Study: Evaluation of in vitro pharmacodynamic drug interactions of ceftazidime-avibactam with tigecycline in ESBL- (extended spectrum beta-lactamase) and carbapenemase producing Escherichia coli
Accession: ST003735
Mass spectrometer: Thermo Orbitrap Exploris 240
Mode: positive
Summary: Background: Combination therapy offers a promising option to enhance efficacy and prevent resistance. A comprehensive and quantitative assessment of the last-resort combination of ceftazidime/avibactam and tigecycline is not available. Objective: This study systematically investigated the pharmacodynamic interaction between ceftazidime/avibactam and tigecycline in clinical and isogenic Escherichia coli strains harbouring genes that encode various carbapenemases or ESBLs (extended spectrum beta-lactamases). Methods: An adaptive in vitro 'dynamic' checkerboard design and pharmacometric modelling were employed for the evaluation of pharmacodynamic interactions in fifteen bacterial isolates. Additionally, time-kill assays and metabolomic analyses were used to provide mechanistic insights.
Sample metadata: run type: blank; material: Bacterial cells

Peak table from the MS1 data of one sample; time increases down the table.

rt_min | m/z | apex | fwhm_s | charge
13.70 | 212.1109 | 1.6e4 | 12 | -
13.72 | 122.0711 | 4.2e4 | 7 | -
13.73 | 164.9298 | 6.1e4 | 84 | -
13.73 | 122.0780 | 1.7e4 | 72 | -
13.73 | 137.0456 | 1.5e4 | 25 | -
13.73 | 105.0738 | 1.3e4 | 24 | -
13.73 | 202.1073 | 1.2e4 | 10 | -
13.75 | 104.1262 | 1.5e4 | 29 | -
13.75 | 143.9588 | 1.5e4 | 32 | -
13.76 | 64.0156 | 1.4e4 | 25 | -
13.76 | 84.0555 | 1.3e4 | 21 | -
13.76 | 303.8833 | 1.3e4 | 9 | -
13.76 | 256.1763 | 1.2e4 | 14 | -
13.78 | 124.0391 | 1.7e4 | 70 | -
13.78 | 289.1543 | 1.2e4 | 6 | -
13.79 | 680.4788 | 1.4e4 | 20 | -
13.81 | 89.0708 | 2.1e4 | 131 | -
13.81 | 194.1285 | 1.4e4 | 95 | -
13.82 | 522.7824 | 1.8e4 | 44 | -
13.82 | 186.1122 | 1.6e4 | 26 | -
13.82 | 408.3680 | 1.5e4 | 42 | -
13.82 | 300.8625 | 1.4e4 | 13 | -
13.86 | 173.0741 | 1.8e4 | 116 | -
13.86 | 270.1921 | 1.2e4 | 51 | -
13.87 | 74.0599 | 2.2e5 | 4 | -
13.87 | 190.1265 | 1.8e4 | 87 | -
13.87 | 353.2518 | 1.8e4 | 31 | -
13.87 | 187.1439 | 1.2e4 | 34 | -
13.89 | 135.0843 | 1.3e4 | 63 | -
13.89 | 256.1760 | 1.3e4 | 7 | -
13.89 | 174.1275 | 1.2e4 | 35 | -
13.89 | 143.9587 | 1.2e4 | 12 | -
13.90 | 208.1078 | 1.7e4 | 22 | -
13.90 | 310.1757 | 1.4e4 | 12 | -
13.92 | 84.0806 | 1.8e5 | 15 | -
13.92 | 336.3104 | 1.4e4 | 32 | -
13.92 | 227.0813 | 1.3e4 | 64 | -
13.92 | 223.1439 | 1.3e4 | 6 | -
13.96 | 202.1072 | 1.3e4 | 7 | -
13.96 | 186.0912 | 1.3e4 | 6 | -
13.98 | 210.1123 | 3.2e4 | 296 | -
13.98 | 148.0774 | 2.7e4 | 168 | -
13.98 | 147.0762 | 1.3e4 | 17 | -
13.99 | 473.2506 | 1.9e4 | 227 | -
13.99 | 221.1031 | 1.8e4 | 170 | -
13.99 | 176.0816 | 1.5e4 | 57 | -
14.01 | 228.4187 | 1.9e4 | 23 | -
14.01 | 66.0337 | 1.3e4 | 11 | -
14.01 | 206.0922 | 1.2e4 | 22 | -
14.02 | 216.1229 | 1.9e4 | 13 | -
14.02 | 192.0766 | 1.4e4 | 22 | -
14.06 | 123.1028 | 1.6e4 | 55 | -
14.06 | 340.2226 | 1.4e4 | 19 | -
14.06 | 215.1252 | 1.3e4 | 22 | -
14.07 | 103.1228 | 1.9e5 | 68 | -
14.07 | 259.1074 | 1.7e4 | 229 | -
14.09 | 74.0599 | 2.5e5 | 19 | -
14.09 | 122.0711 | 5.2e4 | 30 | -
14.09 | 217.1180 | 1.7e4 | 38 | -
14.09 | 96.0555 | 1.6e4 | 67 | -
14.09 | 758.2201 | 1.5e4 | 24 | -
14.10 | 116.0677 | 3.8e4 | 82 | -
14.12 | 236.1391 | 1.8e4 | 121 | -
14.12 | 291.1336 | 1.6e4 | 90 | -
14.13 | 686.1999 | 1.5e4 | 52 | -
14.13 | 184.1524 | 1.5e4 | 36 | -
14.15 | 195.1126 | 5.1e4 | 154 | -
14.16 | 178.0973 | 1.9e4 | 72 | -
14.16 | 310.1757 | 1.3e4 | 11 | -
14.18 | 88.0755 | 9.7e4 | 16 | -
14.18 | 139.0486 | 1.4e4 | 38 | -
14.18 | 245.1493 | 1.4e4 | 51 | -
14.20 | 84.0806 | 1.7e5 | 8 | 1
14.20 | 106.0497 | 1.2e5 | 77 | -
14.20 | 71.0602 | 2.3e4 | 157 | -
14.21 | 522.7824 | 1.6e4 | 27 | -
14.23 | 153.1384 | 1.4e4 | 25 | -
14.24 | 207.1126 | 1.3e4 | 4 | -
14.26 | 74.0599 | 2.3e5 | 7 | -
14.26 | 175.0864 | 1.5e4 | 72 | -
14.26 | 188.1279 | 1.4e4 | 36 | -
14.27 | 148.0603 | 1.8e4 | 53 | -
14.27 | 255.1337 | 1.4e4 | 73 | -
14.29 | 130.0497 | 1.9e5 | 46 | 1
14.29 | 122.0710 | 3.5e4 | 9 | -
14.29 | 186.2214 | 1.7e4 | 69 | -
14.30 | 238.1548 | 1.5e4 | 14 | -
14.33 | 98.0963 | 1.6e4 | 84 | -
14.35 | 147.0843 | 1.5e4 | 61 | -
14.35 | 192.1381 | 1.5e4 | 10 | -
14.35 | 185.9831 | 1.3e4 | 7 | -
14.36 | 74.0598 | 2.3e5 | 4 | -
14.36 | 168.1129 | 1.7e4 | 79 | -
14.36 | 275.1387 | 1.6e4 | 9 | -
14.36 | 91.0525 | 1.6e4 | 150 | -
14.36 | 142.1224 | 1.5e4 | 22 | -
14.38 | 120.0653 | 4.1e5 | 13 | -
14.38 | 146.9801 | 1.3e4 | 13 | -
14.40 | 393.3384 | 1.4e4 | 18 | -
14.40 | 195.0874 | 1.3e4 | 12 | -
